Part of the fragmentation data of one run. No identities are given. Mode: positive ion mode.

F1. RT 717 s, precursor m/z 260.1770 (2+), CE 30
#mass	Abundance [%]
57.071	46
58.996	31
60.081	12
71.086	21
85.029	100
86.990	36
105.000	28
237.174	25
286.202	16
300.217	12
314.232	12
328.248	17
342.263	16
398.328	27

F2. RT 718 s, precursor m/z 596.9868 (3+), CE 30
#mass	Abundance [%]
124.081	11
133.086	51
149.023	17
162.031	10
177.112	32
184.044	28
193.050	25
206.058	100
206.559	24
221.139	10
237.076	9
281.102	9
385.092	13
429.118	9

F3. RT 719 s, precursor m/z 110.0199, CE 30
#mass	Abundance [%]
53.306	18
54.159	17
62.300	19
82.112	15
97.424	100

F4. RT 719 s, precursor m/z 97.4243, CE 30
#mass	Abundance [%]
55.055	92
55.935	88
69.070	47
70.066	58
72.938	73
77.912	43
87.004	100

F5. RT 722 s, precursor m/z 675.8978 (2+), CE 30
#mass	Abundance [%]
102.067	23
110.036	64
117.091	18
124.081	17
133.086	100
149.023	31
177.112	46
184.044	31
193.050	49
206.057	87
206.559	20
221.139	17
237.076	23
385.091	16

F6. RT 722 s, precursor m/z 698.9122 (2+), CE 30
#mass	Abundance [%]
102.068	21
110.036	60
117.091	17
124.081	21
133.086	100
149.024	35
177.112	49
184.044	28
193.050	49
206.058	81
206.559	18
221.139	21
237.076	26
385.092	14

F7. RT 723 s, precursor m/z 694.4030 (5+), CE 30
#mass	Abundance [%]
243.151	22
265.165	21
281.102	80
302.079	100
302.580	34
325.129	54
369.156	35
385.092	99
386.096	19
429.118	75
430.121	20
473.146	46
517.169	22
694.405	35

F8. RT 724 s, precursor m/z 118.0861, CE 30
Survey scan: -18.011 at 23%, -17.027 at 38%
#mass	Abundance [%]
86.093	100

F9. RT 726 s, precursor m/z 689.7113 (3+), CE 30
#mass	Abundance [%]
149.023	27
162.031	13
177.112	35
184.044	35
193.050	47
206.058	100
206.559	24
221.139	17
237.076	21
281.102	14
302.079	38
302.581	15
385.092	23
429.118	14

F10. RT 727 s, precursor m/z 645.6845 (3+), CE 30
#mass	Abundance [%]
133.086	67
149.023	22
177.112	41
184.044	34
193.050	39
199.126	12
206.058	100
206.559	26
221.139	19
237.076	15
302.079	43
302.581	15
385.092	18
429.118	12

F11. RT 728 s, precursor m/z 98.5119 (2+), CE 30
#mass	Abundance [%]
55.055	15
56.943	17
57.935	44
67.934	69
72.938	25
79.055	36
81.070	100
87.004	28
90.948	15
97.009	10
113.964	31
115.964	10
116.972	11
131.975	20

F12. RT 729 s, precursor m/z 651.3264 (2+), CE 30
#mass	Abundance [%]
102.068	25
110.036	59
133.086	99
149.023	36
177.112	49
184.044	38
193.050	62
206.058	100
206.559	24
221.139	21
237.076	23
302.079	52
385.092	25
429.118	22

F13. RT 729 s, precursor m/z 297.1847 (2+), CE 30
#mass	Abundance [%]
60.081	28
67.055	20
69.070	17
81.070	30
85.029	100
88.039	20
95.085	20
105.070	14
109.101	15
144.102	15
162.113	21
187.620	14
236.675	17
297.185	15

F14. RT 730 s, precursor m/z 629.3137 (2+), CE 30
#mass	Abundance [%]
87.044	33
89.060	100
102.068	17
110.036	41
133.086	77
149.024	25
177.112	32
184.044	31
193.050	43
206.058	89
206.559	18
237.076	16
302.079	41
385.092	21

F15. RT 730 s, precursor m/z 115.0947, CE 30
#mass	Abundance [%]
69.789	100

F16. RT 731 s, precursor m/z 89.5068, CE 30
#mass	Abundance [%]
55.935	6
57.936	2
72.045	2
72.938	28
74.998	4
77.999	8
87.004	100
88.004	7

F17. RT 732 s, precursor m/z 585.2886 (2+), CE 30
#mass	Abundance [%]
87.044	22
89.060	80
110.036	25
133.086	55
149.023	16
177.112	20
184.044	27
193.049	30
206.057	100
206.559	19
237.076	18
302.079	22
385.092	20
429.118	13

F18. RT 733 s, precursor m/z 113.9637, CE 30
#mass	Abundance [%]
52.926	85
76.897	83
105.082	100
111.083	81

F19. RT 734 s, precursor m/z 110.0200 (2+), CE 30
#mass	Abundance [%]
80.728	18
97.424	100
159.781	15
169.824	14
217.718	17

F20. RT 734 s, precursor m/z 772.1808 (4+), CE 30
#mass	Abundance [%]
221.139	21
237.076	49
280.065	9
281.102	21
302.079	100
302.581	35
325.129	12
385.092	43
429.119	26
473.144	12
577.135	21
621.162	20
767.925	11
772.184	14

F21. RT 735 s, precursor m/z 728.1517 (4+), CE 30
#mass	Abundance [%]
206.058	81
206.559	22
221.139	23
237.076	41
280.066	11
281.102	17
302.079	100
302.581	35
303.082	9
325.129	10
385.092	34
429.119	22
577.134	15
621.161	16

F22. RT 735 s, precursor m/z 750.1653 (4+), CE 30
#mass	Abundance [%]
206.057	84
206.559	25
221.139	26
237.076	46
281.102	21
302.079	100
302.580	32
325.129	13
385.092	36
398.100	11
429.118	24
473.144	13
577.134	14
621.161	15

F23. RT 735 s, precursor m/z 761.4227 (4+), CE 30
#mass	Abundance [%]
221.139	31
237.076	60
281.102	26
302.079	100
302.581	38
303.082	12
325.129	17
385.092	50
398.100	16
429.118	31
473.145	15
577.134	21
621.160	17
761.420	14

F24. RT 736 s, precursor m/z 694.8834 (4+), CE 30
#mass	Abundance [%]
193.050	73
199.125	11
206.058	78
206.559	17
221.139	21
237.076	33
281.102	15
302.079	100
302.581	31
303.082	11
325.128	11
385.092	30
429.118	19
577.134	14

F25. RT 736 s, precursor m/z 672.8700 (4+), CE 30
#mass	Abundance [%]
193.050	53
199.125	10
206.058	68
206.559	16
221.139	16
237.076	22
280.066	11
281.102	12
302.079	100
302.580	36
385.092	22
398.101	10
429.119	13
577.134	10

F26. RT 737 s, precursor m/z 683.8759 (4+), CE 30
#mass	Abundance [%]
193.050	64
199.125	12
206.058	74
206.559	17
221.138	18
237.076	27
281.102	14
302.079	100
302.580	33
325.129	11
385.092	24
398.100	12
429.118	15
577.134	11

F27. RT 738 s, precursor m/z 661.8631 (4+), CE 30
#mass	Abundance [%]
184.044	30
193.050	54
199.126	17
206.058	81
206.559	19
221.139	24
237.076	27
281.102	15
302.079	100
302.581	34
385.092	21
398.100	15
429.118	12
577.135	12

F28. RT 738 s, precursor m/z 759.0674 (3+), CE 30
#mass	Abundance [%]
177.112	33
184.044	22
193.050	100
206.058	67
206.559	17
221.139	17
237.076	46
281.102	14
302.079	88
302.581	31
385.092	35
429.118	21
577.135	21
621.160	25

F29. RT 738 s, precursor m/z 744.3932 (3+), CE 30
#mass	Abundance [%]
177.112	36
184.044	23
193.050	89
206.058	63
206.559	15
221.139	16
237.076	43
281.102	13
302.079	100
302.580	35
385.092	30
429.118	19
577.134	18
621.160	21

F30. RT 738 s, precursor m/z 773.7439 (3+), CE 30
#mass	Abundance [%]
177.112	36
184.044	25
193.050	94
206.058	73
206.559	16
221.139	18
237.076	44
281.102	15
302.079	100
302.580	36
385.092	32
429.118	22
577.134	21
621.159	23

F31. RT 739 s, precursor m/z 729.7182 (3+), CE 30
#mass	Abundance [%]
177.112	39
184.044	22
193.050	91
206.058	66
206.559	17
221.138	18
237.076	36
281.102	14
302.079	100
302.581	36
385.092	33
429.118	18
577.135	18
621.160	19

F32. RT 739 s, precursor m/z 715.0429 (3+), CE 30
#mass	Abundance [%]
149.023	45
177.112	31
184.044	24
193.050	78
206.058	63
206.559	13
221.139	13
237.076	30
280.066	15
302.079	100
302.581	33
385.092	27
429.119	14
577.135	13

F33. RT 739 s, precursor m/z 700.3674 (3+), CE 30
#mass	Abundance [%]
149.024	55
177.112	30
184.044	24
193.050	98
206.058	65
221.139	15
237.076	68
302.079	100
302.581	35
385.092	34
429.118	28
577.135	16
621.161	20
665.187	22

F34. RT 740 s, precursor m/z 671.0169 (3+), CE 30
#mass	Abundance [%]
149.023	38
177.112	27
184.044	22
193.050	65
206.058	56
206.559	15
221.139	12
237.076	23
280.065	13
302.079	100
302.580	36
385.092	22
429.119	12
577.135	12

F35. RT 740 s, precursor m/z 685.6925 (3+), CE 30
#mass	Abundance [%]
149.023	41
177.112	30
184.044	21
193.050	67
206.058	61
206.559	14
221.139	13
237.076	24
280.066	13
302.079	100
302.581	37
385.092	26
429.118	13
577.136	12

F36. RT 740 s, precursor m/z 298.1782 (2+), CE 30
#mass	Abundance [%]
83.086	11
108.081	8
124.075	7
126.091	30
166.086	65
167.090	9
168.102	32
180.102	100
181.105	12
235.636	18
236.138	5
293.186	7
303.171	9
345.181	5

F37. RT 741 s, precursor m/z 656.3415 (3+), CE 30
#mass	Abundance [%]
149.023	33
177.112	27
184.044	23
193.050	57
206.058	55
206.559	12
221.138	12
237.076	19
280.065	12
281.102	11
302.079	100
302.580	37
385.092	20
429.118	11

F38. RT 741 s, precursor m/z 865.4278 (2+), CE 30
#mass	Abundance [%]
133.086	75
149.023	83
177.112	31
184.044	18
193.049	100
206.058	44
237.076	39
302.079	68
302.580	24
385.092	28
429.118	17
577.135	32
621.160	47
865.432	26

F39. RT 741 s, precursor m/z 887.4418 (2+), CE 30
#mass	Abundance [%]
133.086	85
149.023	82
177.112	34
193.050	100
206.057	44
237.076	42
302.079	81
302.580	26
385.092	29
429.118	21
577.134	34
621.160	47
879.431	21
887.444	44

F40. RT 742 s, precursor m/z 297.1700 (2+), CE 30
#mass	Abundance [%]
124.076	11
125.084	13
126.091	42
131.073	14
154.076	31
166.086	100
168.102	10
180.102	92
181.105	6
234.629	32
235.130	8
303.171	16
343.165	9
344.173	9

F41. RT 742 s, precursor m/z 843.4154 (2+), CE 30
#mass	Abundance [%]
133.086	89
149.024	80
177.112	36
193.050	100
206.058	45
237.076	41
302.079	93
302.581	26
385.092	29
429.119	19
577.135	31
621.160	47
665.187	18
843.416	32

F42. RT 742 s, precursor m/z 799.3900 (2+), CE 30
#mass	Abundance [%]
110.036	32
133.086	85
149.024	75
177.112	36
184.044	19
193.050	100
206.058	51
237.076	43
302.079	70
302.581	20
385.092	30
577.135	29
621.161	48
781.874	17

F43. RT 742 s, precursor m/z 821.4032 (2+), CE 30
#mass	Abundance [%]
133.086	87
149.024	78
177.112	36
184.044	20
193.050	100
206.058	52
237.076	39
302.079	89
302.581	29
385.092	30
429.119	20
577.135	30
621.161	46
821.405	21

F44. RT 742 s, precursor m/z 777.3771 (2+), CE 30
#mass	Abundance [%]
110.036	33
133.086	84
149.024	70
177.112	33
184.044	19
193.050	100
206.058	52
237.076	43
302.079	86
302.581	28
385.092	29
577.135	28
621.160	44
759.859	17

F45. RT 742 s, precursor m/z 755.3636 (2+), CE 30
#mass	Abundance [%]
110.036	33
133.086	71
149.024	69
177.112	28
184.044	22
193.050	100
206.058	50
237.076	40
302.079	72
302.581	19
385.092	30
429.118	18
577.134	24
621.161	38

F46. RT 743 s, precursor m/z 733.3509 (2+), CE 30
#mass	Abundance [%]
110.036	35
133.086	65
149.024	62
177.112	28
184.044	22
193.050	100
206.058	52
237.076	41
302.079	67
302.581	19
385.092	33
577.134	21
621.161	33
715.833	18

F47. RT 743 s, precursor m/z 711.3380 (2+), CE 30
#mass	Abundance [%]
110.036	39
133.086	69
149.024	58
177.112	28
184.044	19
193.050	100
206.058	58
237.076	46
302.079	64
385.092	33
429.118	21
577.134	23
621.161	37
693.820	23

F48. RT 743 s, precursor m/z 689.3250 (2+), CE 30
#mass	Abundance [%]
110.036	33
133.086	60
149.024	61
177.112	25
184.044	20
193.050	100
206.058	51
237.076	43
302.079	59
302.581	19
385.092	33
429.118	20
577.134	17
621.160	27

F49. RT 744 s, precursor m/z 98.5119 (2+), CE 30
#mass	Abundance [%]
55.055	11
57.935	52
67.777	88
72.938	22
79.055	34
81.070	100
87.004	23
90.948	13
97.010	11
98.512	15
111.519	8
113.964	25
128.678	10
131.974	13

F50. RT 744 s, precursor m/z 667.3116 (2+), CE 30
#mass	Abundance [%]
110.036	25
133.086	58
149.023	47
177.112	23
184.044	18
193.050	77
206.058	51
237.076	30
280.066	15
302.079	100
302.581	27
385.092	23
577.133	16
621.160	16

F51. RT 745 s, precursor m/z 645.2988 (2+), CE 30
#mass	Abundance [%]
89.060	60
110.036	20
133.086	44
149.023	35
177.112	17
184.044	15
193.049	64
206.057	46
237.076	23
302.079	100
302.580	28
385.092	20
577.134	12
621.160	11

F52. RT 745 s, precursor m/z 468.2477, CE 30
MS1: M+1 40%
#mass	Abundance [%]
52.028	5
136.076	15
164.071	50
180.102	19
211.123	3
225.138	4
270.136	2
271.144	5
283.144	3
285.160	22
343.165	78
344.173	92
345.176	8
468.249	100

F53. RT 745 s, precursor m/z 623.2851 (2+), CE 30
#mass	Abundance [%]
89.060	46
110.036	13
133.086	30
149.023	33
177.112	10
184.044	10
193.050	49
206.058	33
237.076	16
280.065	12
302.079	100
302.580	25
385.092	13
517.714	11

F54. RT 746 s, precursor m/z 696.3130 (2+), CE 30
#mass	Abundance [%]
102.068	17
103.039	30
110.036	50
133.086	93
149.024	59
177.112	38
184.044	27
193.050	80
206.058	75
237.076	30
302.079	100
302.581	30
385.092	25
398.100	22

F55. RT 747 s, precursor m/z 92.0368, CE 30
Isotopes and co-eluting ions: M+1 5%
#mass	Abundance [%]
52.019	100
59.931	13
65.027	9
89.002	59

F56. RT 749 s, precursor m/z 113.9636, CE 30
#mass	Abundance [%]
64.609	65
69.839	75
69.842	100

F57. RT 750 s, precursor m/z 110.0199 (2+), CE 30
#mass	Abundance [%]
69.634	100
70.771	42
97.426	50
164.756	48

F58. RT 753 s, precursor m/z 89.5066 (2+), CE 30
#mass	Abundance [%]
55.935	6
72.938	26
75.496	6
77.999	6
87.004	88
88.004	4
96.009	17
98.512	23
108.958	12
112.967	4
113.964	100
115.964	9
131.974	62
154.990	15

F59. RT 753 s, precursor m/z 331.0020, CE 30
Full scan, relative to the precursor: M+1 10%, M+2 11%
#mass	Abundance [%]
98.984	100
100.989	2
116.995	3
174.992	8
176.989	15
252.997	6
254.994	4

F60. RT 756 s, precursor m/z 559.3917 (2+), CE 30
#mass	Abundance [%]
87.044	40
89.060	80
101.060	36
110.036	21
115.075	15
117.091	100
133.086	63
175.133	37
177.112	21
193.049	22
206.057	24
752.497	16
810.540	25
868.580	18

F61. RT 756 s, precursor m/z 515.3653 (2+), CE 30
#mass	Abundance [%]
87.044	21
89.060	43
97.424	9
101.060	13
110.036	9
117.091	100
133.086	33
175.133	30
177.113	12
233.174	14
664.448	10
722.489	19
780.530	20
838.573	12

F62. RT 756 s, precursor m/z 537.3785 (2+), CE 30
#mass	Abundance [%]
87.044	29
89.060	58
101.060	13
110.036	12
117.091	100
133.086	39
175.133	32
193.050	11
206.058	16
233.175	10
302.079	10
708.471	12
766.517	17
824.554	19

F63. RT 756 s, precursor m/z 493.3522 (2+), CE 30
#mass	Abundance [%]
68.406	11
87.044	21
89.060	37
101.059	10
110.036	10
117.091	100
133.086	23
175.133	35
177.112	8
233.176	10
620.418	8
678.464	17
736.503	19
794.550	10

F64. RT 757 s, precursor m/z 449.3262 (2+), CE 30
#mass	Abundance [%]
68.180	13
87.044	8
89.060	29
97.426	8
117.091	100
133.086	17
175.133	25
233.174	12
283.174	10
590.410	10
648.452	19
649.457	8
706.500	18
707.497	7

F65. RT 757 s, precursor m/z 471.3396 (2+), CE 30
#mass	Abundance [%]
68.107	16
87.044	23
89.060	38
97.423	8
117.091	100
133.086	23
175.133	30
177.112	8
233.175	10
327.202	10
634.435	16
692.482	21
693.482	10
750.522	11

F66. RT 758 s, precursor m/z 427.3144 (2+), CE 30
#mass	Abundance [%]
81.070	11
87.044	51
89.060	33
95.086	14
99.080	28
117.091	100
133.086	19
149.096	77
175.133	33
189.128	32
233.175	17
409.347	13
604.427	12
662.469	19

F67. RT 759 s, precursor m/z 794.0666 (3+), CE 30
#mass	Abundance [%]
177.112	32
184.044	39
193.050	100
206.058	66
221.139	17
237.076	39
281.102	25
302.079	49
302.580	19
385.092	38
398.100	70
398.601	33
429.118	20
577.135	15

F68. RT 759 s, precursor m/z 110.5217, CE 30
#mass	Abundance [%]
69.996	100

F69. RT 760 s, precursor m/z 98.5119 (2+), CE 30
#mass	Abundance [%]
55.055	19
56.943	26
57.935	94
68.235	52
70.066	20
72.938	76
79.055	28
81.070	100
87.004	50
88.005	16
90.948	26
97.010	17
113.964	44
131.974	27

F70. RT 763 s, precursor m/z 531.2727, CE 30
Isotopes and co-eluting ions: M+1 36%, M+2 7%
#mass	Abundance [%]
91.054	3
119.085	100
120.089	4
133.065	13
531.274	4

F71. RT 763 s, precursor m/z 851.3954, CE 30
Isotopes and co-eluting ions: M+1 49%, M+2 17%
#mass	Abundance [%]
437.193	100
438.196	16

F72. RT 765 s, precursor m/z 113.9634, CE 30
#mass	Abundance [%]
57.581	14
67.840	32
67.844	100
97.425	69

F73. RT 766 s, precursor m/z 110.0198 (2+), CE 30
#mass	Abundance [%]
52.869	17
67.998	100
68.002	47
72.512	18
86.145	19
89.584	22
97.424	70
105.905	19
158.771	21
177.221	18

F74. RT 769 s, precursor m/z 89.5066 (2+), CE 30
#mass	Abundance [%]
55.935	5
72.938	26
74.998	5
75.496	5
77.999	5
87.004	82
88.004	5
96.009	16
98.512	21
108.958	12
113.964	100
115.964	8
131.974	59
154.990	15

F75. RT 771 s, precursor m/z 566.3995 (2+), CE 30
#mass	Abundance [%]
87.044	39
89.060	49
101.060	21
115.075	10
117.091	100
133.086	32
175.133	34
177.112	14
206.057	17
233.174	14
766.514	15
824.553	21
882.601	15
940.635	11

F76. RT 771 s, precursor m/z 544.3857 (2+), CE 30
#mass	Abundance [%]
87.044	28
89.060	41
101.060	100
102.063	20
115.076	14
117.091	92
133.086	24
175.133	35
177.112	12
437.194	18
527.369	14
722.491	13
780.530	14
838.573	17

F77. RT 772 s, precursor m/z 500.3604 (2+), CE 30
#mass	Abundance [%]
87.044	22
89.060	29
101.060	15
115.075	8
117.091	100
133.086	20
175.133	34
233.175	12
327.201	6
634.433	6
692.478	18
750.523	20
751.521	7
808.567	11

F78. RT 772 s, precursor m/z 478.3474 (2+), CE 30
#mass	Abundance [%]
68.044	9
87.044	13
89.060	19
99.080	6
115.075	7
117.091	100
133.086	13
175.133	32
233.175	12
283.175	8
590.410	7
648.452	15
706.497	18
764.543	11

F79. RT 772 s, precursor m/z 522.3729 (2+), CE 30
#mass	Abundance [%]
87.044	27
89.060	32
101.060	14
115.075	11
117.091	100
133.086	24
175.133	26
206.058	11
233.175	10
678.463	17
736.503	19
794.545	21
795.549	7
852.590	12

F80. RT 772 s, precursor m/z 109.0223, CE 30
#mass	Abundance [%]
50.414	18
57.782	15
60.423	17
67.869	100
67.873	41
78.131	15
93.398	17
97.423	64

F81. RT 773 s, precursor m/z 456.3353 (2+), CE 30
#mass	Abundance [%]
87.044	19
89.060	23
99.080	6
101.060	88
102.063	27
103.064	9
117.091	100
133.086	16
175.133	33
233.175	13
239.148	10
604.423	11
662.467	21
720.507	10

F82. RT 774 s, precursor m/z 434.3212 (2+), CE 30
#mass	Abundance [%]
87.044	23
89.060	20
99.080	10
115.075	10
117.091	100
118.094	7
119.086	30
120.089	25
175.133	40
195.122	8
233.175	19
417.216	8
618.446	18
676.480	15

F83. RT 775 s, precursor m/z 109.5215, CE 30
#mass	Abundance [%]
54.266	64
65.276	61
69.996	100
81.825	64
97.110	69
102.143	61

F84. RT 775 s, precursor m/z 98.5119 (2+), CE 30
#mass	Abundance [%]
55.446	9
56.943	39
57.935	100
67.979	68
70.066	15
72.938	82
79.054	21
81.070	61
87.004	21
90.948	26
113.964	38
115.964	12
116.972	19
131.974	18

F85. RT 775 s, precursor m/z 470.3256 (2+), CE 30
#mass	Abundance [%]
67.055	8
79.054	6
81.070	7
85.029	83
91.054	7
93.070	6
95.085	6
105.070	5
107.085	3
117.070	4
119.085	4
131.086	5
144.102	3
470.326	100

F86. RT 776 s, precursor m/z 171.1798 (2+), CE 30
#mass	Abundance [%]
57.071	43
69.070	12
71.086	19
72.045	13
83.086	6
85.101	6
86.097	100
89.071	16
103.123	6
142.123	5
156.138	11
171.180	39
173.165	9
187.181	4

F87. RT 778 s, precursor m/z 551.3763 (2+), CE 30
#mass	Abundance [%]
87.044	6
89.060	18
101.060	100
102.063	4
117.091	16
133.086	12
136.112	28
175.133	7
180.102	70
259.180	42
305.186	10
551.375	4
752.503	4
810.543	5

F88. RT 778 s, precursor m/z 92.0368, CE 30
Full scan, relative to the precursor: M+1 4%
#mass	Abundance [%]
51.159	12
52.019	100
59.931	21
65.364	10
89.002	81

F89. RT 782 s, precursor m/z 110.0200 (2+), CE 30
#mass	Abundance [%]
51.278	14
52.183	11
67.858	100
71.082	10
94.528	12
97.425	51
177.122	12
208.107	13
212.810	12

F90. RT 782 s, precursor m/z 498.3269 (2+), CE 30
#mass	Abundance [%]
87.044	100
88.048	3
101.060	17
145.086	2
199.169	3
203.128	8
261.170	2
498.326	20

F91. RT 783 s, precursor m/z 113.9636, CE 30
#mass	Abundance [%]
70.486	100
72.263	95
79.461	83
87.159	84
96.642	77
97.421	88
106.364	74
111.436	94

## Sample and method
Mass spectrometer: Thermo Scientific Q Exactive Plus
Accession: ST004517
